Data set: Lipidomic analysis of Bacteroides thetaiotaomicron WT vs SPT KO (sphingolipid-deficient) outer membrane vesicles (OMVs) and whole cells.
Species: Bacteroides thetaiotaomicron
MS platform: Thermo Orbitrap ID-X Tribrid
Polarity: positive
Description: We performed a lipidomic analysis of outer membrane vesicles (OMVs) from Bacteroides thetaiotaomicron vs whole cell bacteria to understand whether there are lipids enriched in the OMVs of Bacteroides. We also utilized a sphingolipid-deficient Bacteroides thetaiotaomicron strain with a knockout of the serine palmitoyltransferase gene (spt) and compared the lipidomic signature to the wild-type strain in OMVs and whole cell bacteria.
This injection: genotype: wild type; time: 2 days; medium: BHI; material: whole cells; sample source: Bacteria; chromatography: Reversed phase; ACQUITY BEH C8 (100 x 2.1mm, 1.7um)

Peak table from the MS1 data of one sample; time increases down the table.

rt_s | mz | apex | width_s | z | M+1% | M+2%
449 | 1118.152 | 1.0e5 | 3 | 2 | 116 | -
449 | 1429.874 | 9.9e4 | 4 | 1 | 54 | -
449 | 867.455 | 9.5e4 | 5 | 1 | 62 | -
449 | 1129.144 | 8.1e4 | 3 | 2 | 99 | -
449 | 722.552 | 7.2e4 | 5 | - | - | -
449 | 623.478 | 6.7e4 | 3 | - | - | -
450 | 810.442 | 4.0e5 | 4 | 2 | 73 | -
450 | 799.451 | 3.5e5 | 4 | 2 | 69 | -
450 | 1412.905 | 2.9e5 | 4 | 1 | 68 | 39
450 | 889.437 | 2.5e5 | 7 | 1 | 50 | -
450 | 828.428 | 2.2e5 | 4 | 2 | 74 | -
450 | 943.408 | 1.3e5 | 8 | 1 | 50 | -
450 | 755.408 | 1.3e5 | 5 | 2 | 46 | -
450 | 692.486 | 1.2e5 | 5 | - | - | -
450 | 744.417 | 1.0e5 | 4 | - | - | -
450 | 1099.179 | 9.3e4 | 3 | 2 | 173 | -
450 | 672.494 | 9.3e4 | 4 | - | - | -
450 | 736.922 | 8.1e4 | 4 | 2 | 71 | -
450 | 767.907 | 7.8e4 | 2 | - | - | -
450 | 1450.852 | 7.2e4 | 4 | 1 | 113 | -
450 | 788.460 | 4.8e5 | 3 | 2 | 85 | -
450 | 1110.169 | 1.0e5 | 3 | 2 | 145 | -
450 | 844.436 | 8.0e4 | 4 | - | - | -
450 | 1198.724 | 7.3e4 | 5 | 2 | 76 | -
451 | 951.407 | 2.0e5 | 7 | 1 | 42 | -
451 | 726.432 | 1.2e5 | 5 | - | - | -
451 | 1202.664 | 9.3e4 | 3 | - | - | -
451 | 979.380 | 8.1e4 | 7 | 1 | 52 | -
451 | 841.427 | 7.4e4 | 4 | 2 | 86 | -
451 | 881.438 | 7.0e4 | 5 | 1 | 52 | -
451 | 1132.151 | 6.5e4 | 3 | 2 | 92 | -
451 | 937.391 | 3.0e5 | 6 | - | - | -
451 | 957.424 | 1.2e5 | 6 | 1 | 58 | -
451 | 892.411 | 9.2e4 | 7 | - | - | -
451 | 1019.393 | 7.1e4 | 4 | - | - | -
451 | 675.495 | 4.7e5 | 3 | 1 | 40 | 13
451 | 697.476 | 3.9e5 | 3 | 1 | 39 | -
451 | 824.973 | 1.6e5 | 6 | 1 | 42 | -
451 | 692.521 | 1.5e5 | 3 | 1 | 36 | -
451 | 1005.379 | 6.8e4 | 7 | 1 | 46 | -
